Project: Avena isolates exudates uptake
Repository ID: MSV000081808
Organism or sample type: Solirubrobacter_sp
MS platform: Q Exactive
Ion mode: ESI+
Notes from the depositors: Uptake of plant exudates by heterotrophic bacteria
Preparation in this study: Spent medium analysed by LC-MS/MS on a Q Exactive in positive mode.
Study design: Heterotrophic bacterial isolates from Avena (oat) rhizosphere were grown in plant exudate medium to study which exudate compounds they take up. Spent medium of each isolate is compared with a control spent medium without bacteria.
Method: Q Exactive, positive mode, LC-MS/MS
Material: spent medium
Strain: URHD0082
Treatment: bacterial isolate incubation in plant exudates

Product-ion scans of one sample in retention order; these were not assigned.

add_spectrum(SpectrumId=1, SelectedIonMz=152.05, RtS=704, peakList=[(58.0662,2766),(59.0741,3213),(89.9060,248),(134.0605,543),(148.9326,307),(152.0477,9999)])

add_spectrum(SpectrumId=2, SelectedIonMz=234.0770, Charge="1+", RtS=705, peakList=[(85.0561,338),(112.0737,3506),(121.0534,390),(144.9935,9999),(234.0775,5571)])

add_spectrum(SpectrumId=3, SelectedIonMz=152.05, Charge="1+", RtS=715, peakList=[(53.0782,281),(58.0661,2420),(59.0740,3462),(134.9576,312),(152.0472,9999)])

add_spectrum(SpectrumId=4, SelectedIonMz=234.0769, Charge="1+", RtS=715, peakList=[(88.0224,548),(112.0735,3376),(144.9934,9999),(148.9621,335),(234.0778,6025)])

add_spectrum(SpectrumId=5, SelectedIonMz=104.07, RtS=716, peakList=[(58.0662,493),(69.0345,3408),(86.0609,2522),(87.0449,9999),(104.0715,503)])

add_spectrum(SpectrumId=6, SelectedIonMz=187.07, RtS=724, peakList=[(66.9931,178),(81.9546,170),(83.0639,175),(83.0864,1168),(88.0224,9999),(103.0852,202),(104.9930,963),(105.0490,214),(125.0719,263),(187.0721,5439)])

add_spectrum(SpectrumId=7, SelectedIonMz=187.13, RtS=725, peakList=[(79.9476,175),(83.0865,1319),(86.9686,213),(88.0224,9999),(104.9930,417),(187.1269,4553)])

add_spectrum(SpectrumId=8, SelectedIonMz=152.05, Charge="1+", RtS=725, peakList=[(58.0662,2517),(59.0740,3613),(66.0991,254),(112.8611,301),(134.0606,343),(152.0475,9999)])

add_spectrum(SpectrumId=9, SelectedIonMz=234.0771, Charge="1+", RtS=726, peakList=[(88.0227,323),(112.0742,2961),(119.9572,293),(125.9615,278),(144.9934,9999),(159.0980,258),(183.0165,276),(234.0785,5234)])

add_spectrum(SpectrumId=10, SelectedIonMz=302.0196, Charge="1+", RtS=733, peakList=[(57.9487,321),(58.0664,400),(70.0661,2116),(71.9303,897),(72.9380,821),(81.0635,407),(86.9284,372),(90.9485,1583),(108.9587,381),(112.1002,9999),(114.9358,1765),(116.9511,687),(130.9671,715),(132.9457,886),(157.0068,488),(243.0076,665),(302.0200,1684)])

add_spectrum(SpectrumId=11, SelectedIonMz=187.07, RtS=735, peakList=[(75.9868,161),(83.0864,1276),(88.0224,9999),(104.9930,310),(105.0492,210),(107.0321,193),(130.9388,272),(187.0719,9345)])

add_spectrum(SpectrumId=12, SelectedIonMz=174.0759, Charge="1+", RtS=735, peakList=[(68.0578,115),(79.9686,129),(84.9120,145),(86.0610,779),(98.9848,814),(112.0767,231),(114.0556,9999),(115.0587,269),(128.0711,4282),(158.0816,975),(174.0766,2391)])

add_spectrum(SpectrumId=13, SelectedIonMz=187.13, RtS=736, peakList=[(83.0865,1222),(88.0224,9999),(93.1004,201),(105.0490,280),(111.0963,235),(187.1271,4101)])

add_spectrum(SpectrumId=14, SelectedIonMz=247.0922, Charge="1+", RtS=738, peakList=[(59.0222,176),(70.0662,484),(98.9850,478),(102.0556,2229),(114.0557,1421),(116.0713,1031),(132.0661,4814),(160.0610,9999),(167.1833,187),(188.0793,241),(247.0924,1058)])

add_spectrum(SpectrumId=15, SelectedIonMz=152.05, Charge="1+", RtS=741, peakList=[(54.9776,328),(58.0663,2788),(59.0739,3037),(89.0603,388),(152.0476,9999)])

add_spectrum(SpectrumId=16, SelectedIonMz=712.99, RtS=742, peakList=[(320.1001,497),(324.0014,3066),(369.0012,2259),(535.0233,712),(545.5727,604),(563.0129,2751),(595.0060,3672),(607.0052,5737),(608.0076,570),(613.0137,609),(625.0166,6347),(669.0059,9999),(670.0054,747),(672.5414,529),(712.9931,9794)])

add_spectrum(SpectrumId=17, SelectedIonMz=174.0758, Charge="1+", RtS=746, peakList=[(63.9194,232),(67.9455,243),(86.0610,546),(98.9850,2068),(114.0555,9999),(128.0709,3510),(174.0759,1988)])

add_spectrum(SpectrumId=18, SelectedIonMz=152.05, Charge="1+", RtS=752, peakList=[(58.0663,2228),(58.0687,310),(59.0740,3361),(78.9150,255),(86.9949,312),(92.0144,266),(104.0514,295),(152.0479,9999)])

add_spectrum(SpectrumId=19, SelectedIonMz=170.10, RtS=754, peakList=[(72.0453,4841),(83.0865,961),(89.0718,9999),(92.0501,682),(170.0971,8774)])

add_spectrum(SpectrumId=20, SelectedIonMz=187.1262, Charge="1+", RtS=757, peakList=[(83.0864,1755),(88.0224,9999),(104.9932,405),(105.0488,357),(187.1268,4182)])

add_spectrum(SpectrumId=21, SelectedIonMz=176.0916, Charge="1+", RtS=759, peakList=[(87.0450,8642),(90.0560,2683),(98.0608,7953),(98.9848,1380),(116.0712,9999),(140.0710,3615),(149.0241,1382),(176.0922,7944)])

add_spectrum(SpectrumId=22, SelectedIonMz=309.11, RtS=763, peakList=[(59.0615,1930),(60.0567,9999),(92.9615,213),(122.9066,221),(137.1319,191),(237.0853,1203),(281.1129,263),(309.1059,850)])

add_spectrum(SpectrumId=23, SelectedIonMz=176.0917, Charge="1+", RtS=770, peakList=[(82.9616,172),(87.0449,9413),(88.0484,289),(89.0608,182),(90.0558,2524),(98.0608,8998),(98.9847,334),(116.0713,9999),(118.0867,248),(140.0712,3496),(149.0238,934),(176.0924,8764)])

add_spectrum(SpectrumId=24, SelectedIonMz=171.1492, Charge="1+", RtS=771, peakList=[(72.0454,4846),(83.0866,1343),(89.0718,9999),(114.9618,290),(171.1497,9340)])

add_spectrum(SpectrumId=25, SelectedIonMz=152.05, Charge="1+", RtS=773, peakList=[(58.0662,2044),(59.0741,3047),(82.0033,262),(111.9472,271),(132.9508,281),(146.1689,283),(149.9327,269),(152.0477,9999)])

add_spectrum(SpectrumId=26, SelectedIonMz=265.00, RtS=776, peakList=[(86.0609,633),(102.9285,434),(212.2005,410),(223.9786,547),(228.2073,580),(230.1030,762),(241.9880,1968),(248.1135,9999)])

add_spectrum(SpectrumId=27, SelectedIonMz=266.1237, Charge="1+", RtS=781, peakList=[(53.9791,110),(86.0611,1322),(87.0447,528),(90.0370,125),(97.0294,270),(98.0607,1382),(104.0713,536),(116.0710,1248),(128.0712,210),(182.0821,936),(194.0822,284),(230.1033,1540),(231.1060,157),(241.9890,155),(248.1136,9999),(249.1179,576),(266.1250,2269)])

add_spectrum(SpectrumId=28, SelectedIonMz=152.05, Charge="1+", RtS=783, peakList=[(58.0661,2445),(59.0741,2602),(83.0346,262),(93.0711,313),(152.0477,9999)])

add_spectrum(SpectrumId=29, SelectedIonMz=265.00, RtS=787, peakList=[(86.0608,589),(86.9977,478),(97.8887,565),(223.9772,1277),(225.9247,520),(230.1043,926),(241.9888,4611),(248.1136,9999),(256.0030,787)])

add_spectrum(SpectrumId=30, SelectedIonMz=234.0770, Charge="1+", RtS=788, peakList=[(82.8883,438),(112.0737,3964),(144.9934,9999),(178.9259,536),(234.0773,6137)])

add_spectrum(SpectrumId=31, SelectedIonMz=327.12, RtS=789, peakList=[(50.9551,264),(53.9261,333),(98.9849,9999),(174.9928,3073),(175.9168,386),(208.0583,498),(250.9987,633),(309.1058,723),(327.1162,3049)])

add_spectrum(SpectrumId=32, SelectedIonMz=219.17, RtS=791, peakList=[(73.0541,4226),(182.0466,7867),(200.0555,9999),(201.0602,7088)])

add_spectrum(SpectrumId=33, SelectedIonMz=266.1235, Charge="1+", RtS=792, peakList=[(54.0009,377),(67.1003,434),(87.0451,800),(97.0289,521),(98.0608,794),(104.1075,625),(116.0710,830),(182.0823,776),(194.9617,438),(230.1030,1906),(241.9877,621),(248.1138,9999),(266.1243,2998)])

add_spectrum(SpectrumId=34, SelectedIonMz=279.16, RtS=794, peakList=[(57.0709,2466),(61.9526,504),(108.0370,557),(149.0239,9999),(167.0342,671),(218.0665,3652),(224.7660,581),(226.0721,582)])

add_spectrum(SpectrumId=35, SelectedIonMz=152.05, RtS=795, peakList=[(58.0662,2690),(59.0741,2558),(63.9833,218),(134.0605,301),(152.0479,9999)])

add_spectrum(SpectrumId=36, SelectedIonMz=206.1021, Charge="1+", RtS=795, peakList=[(55.0191,63),(57.0710,68),(60.0456,622),(72.0451,80),(80.0504,647),(84.0455,237),(110.0607,738),(114.0558,119),(116.0533,410),(122.0606,1047),(124.0763,263),(132.0651,71),(134.0607,314),(140.0711,802),(142.0354,116),(149.0237,695),(150.0276,75),(152.0711,601),(170.0817,1836),(188.0924,2074),(189.0947,78),(206.1030,9999)])

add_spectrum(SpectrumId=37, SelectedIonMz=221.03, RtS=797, peakList=[(62.9827,1251),(87.9778,3005),(103.0614,175),(105.0042,1263),(117.9881,5834),(142.9834,319),(153.1032,201),(160.9939,9999),(181.1503,196)])

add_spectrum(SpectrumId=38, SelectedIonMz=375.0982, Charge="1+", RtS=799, peakList=[(57.0794,230),(83.0225,9999),(98.8560,307),(125.9743,315),(139.0121,2461),(161.0522,329),(199.0445,9062),(215.0746,429)])

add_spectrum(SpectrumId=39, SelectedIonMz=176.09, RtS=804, peakList=[(61.0407,9999),(74.0246,1091),(87.0453,104),(116.0712,132),(117.0301,1514),(134.0565,385),(176.0920,332)])

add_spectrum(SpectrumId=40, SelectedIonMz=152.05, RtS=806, peakList=[(54.0952,189),(58.0662,2486),(59.0740,3056),(152.0476,9999)])

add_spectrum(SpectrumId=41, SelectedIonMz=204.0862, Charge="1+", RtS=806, peakList=[(56.0505,231),(57.0345,80),(70.0661,2649),(85.0294,83),(86.0607,124),(102.0557,987),(103.0396,1294),(114.0556,4548),(130.0503,507),(149.0235,636),(158.0816,5991),(159.0848,125),(198.8471,70),(204.0872,9999)])

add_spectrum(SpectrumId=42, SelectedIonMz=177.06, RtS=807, peakList=[(61.0407,9999),(74.0246,1283),(117.0300,1672),(134.0564,511)])

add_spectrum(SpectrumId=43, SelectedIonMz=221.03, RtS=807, peakList=[(62.9827,651),(87.9778,3054),(105.0043,1496),(117.0044,125),(117.9881,5190),(135.9939,103),(142.9835,475),(160.9938,9999)])

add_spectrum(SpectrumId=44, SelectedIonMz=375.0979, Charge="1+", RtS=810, peakList=[(50.0431,256),(83.0224,9999),(139.0116,2727),(161.0527,521),(191.1189,303),(199.0442,7363),(250.9327,321)])

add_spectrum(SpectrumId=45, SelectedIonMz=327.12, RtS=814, peakList=[(98.9848,9999),(118.9495,365),(174.9925,2070),(210.9511,408),(220.2093,448),(327.1168,4846)])

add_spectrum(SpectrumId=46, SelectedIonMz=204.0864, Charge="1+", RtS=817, peakList=[(56.0506,218),(57.0345,114),(57.0710,158),(70.0661,2661),(73.9303,77),(85.0292,108),(86.0611,209),(102.0557,851),(103.0396,1256),(114.0556,5156),(115.0594,107),(127.8298,97),(130.0504,433),(132.0661,104),(149.0238,1333),(158.0818,6620),(159.0851,314),(204.0873,9999)])

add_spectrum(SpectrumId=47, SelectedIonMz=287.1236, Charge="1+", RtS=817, peakList=[(56.9585,392),(57.0345,470),(75.0451,1005),(92.9368,430),(93.0554,5600),(111.1173,426),(141.0189,530),(185.0926,2580),(211.1083,9999),(269.1136,7377)])

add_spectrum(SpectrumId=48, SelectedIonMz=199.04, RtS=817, peakList=[(69.0708,190),(74.0974,1297),(83.0225,9999),(96.0064,261),(100.0764,403),(111.1175,206),(139.0119,1846),(175.9856,180)])

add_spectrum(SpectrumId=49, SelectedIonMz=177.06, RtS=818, peakList=[(61.0407,9999),(74.0246,978),(88.0225,3042),(98.9848,1042),(117.0302,903),(125.1464,485),(149.0238,3364),(155.8455,561)])

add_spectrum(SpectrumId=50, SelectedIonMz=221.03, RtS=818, peakList=[(62.9828,663),(87.9778,3259),(105.0042,1898),(117.9881,5122),(160.9940,9999)])

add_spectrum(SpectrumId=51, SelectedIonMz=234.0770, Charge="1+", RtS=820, peakList=[(62.9828,1204),(112.0739,3359),(112.9806,328),(144.9935,9999),(234.0777,4489)])

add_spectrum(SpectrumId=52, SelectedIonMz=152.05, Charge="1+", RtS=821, peakList=[(54.0842,212),(58.0662,2888),(59.0740,3432),(77.8911,312),(152.0476,9999)])

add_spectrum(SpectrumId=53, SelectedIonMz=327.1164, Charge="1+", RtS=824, peakList=[(98.9849,9999),(140.9015,370),(174.9926,2531),(212.8849,450),(261.2327,397),(298.3628,356),(305.1633,341),(327.1181,1642)])

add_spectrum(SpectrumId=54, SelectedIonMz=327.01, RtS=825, peakList=[(98.9849,9999),(165.8482,388),(167.1979,413),(174.9930,3667),(207.8906,377),(277.9515,414)])

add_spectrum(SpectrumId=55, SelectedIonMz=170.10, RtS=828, peakList=[(72.0454,3940),(89.0717,9999),(114.9622,357),(141.8641,320),(170.0970,8251)])

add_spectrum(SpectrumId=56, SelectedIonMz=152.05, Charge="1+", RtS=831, peakList=[(58.0663,2208),(59.0740,2912),(134.0606,267),(152.0478,9999)])

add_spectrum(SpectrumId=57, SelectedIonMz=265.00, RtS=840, peakList=[(86.0609,1106),(197.9252,708),(223.9778,4243),(241.9888,9999),(256.0043,1638),(265.0040,9843)])

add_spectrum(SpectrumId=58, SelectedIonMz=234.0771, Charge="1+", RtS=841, peakList=[(104.9931,1406),(112.0738,2553),(144.9935,9999),(200.9499,370),(234.0776,5258)])

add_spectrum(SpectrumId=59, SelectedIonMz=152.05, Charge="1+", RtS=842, peakList=[(58.0662,3188),(59.0741,3933),(74.9848,244),(134.0607,272),(152.0477,9999)])

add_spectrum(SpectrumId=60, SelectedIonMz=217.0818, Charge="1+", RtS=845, peakList=[(55.0555,233),(56.0506,960),(58.0662,1639),(70.0661,551),(89.0604,282),(90.0557,335),(102.0557,9999),(111.0448,583),(143.0819,2849),(155.0709,1351),(171.0770,1526),(173.0813,1151),(189.0877,9711),(199.0717,266),(217.0826,2207)])

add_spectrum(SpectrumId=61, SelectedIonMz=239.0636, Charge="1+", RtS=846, peakList=[(57.9449,632),(89.0605,1036),(91.0550,1199),(235.9978,772),(239.0645,9999)])

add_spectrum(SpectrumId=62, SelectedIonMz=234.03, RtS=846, peakList=[(62.9826,371),(104.9932,2333),(112.0740,2903),(142.0303,180),(144.9934,9999),(174.0146,346),(216.0256,256),(230.8440,172)])

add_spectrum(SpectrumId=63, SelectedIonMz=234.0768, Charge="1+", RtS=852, peakList=[(59.9887,154),(82.0221,193),(93.1225,186),(102.0668,340),(104.9929,979),(112.0739,3833),(130.0916,169),(134.9043,192),(144.9934,9999),(234.0776,5214)])
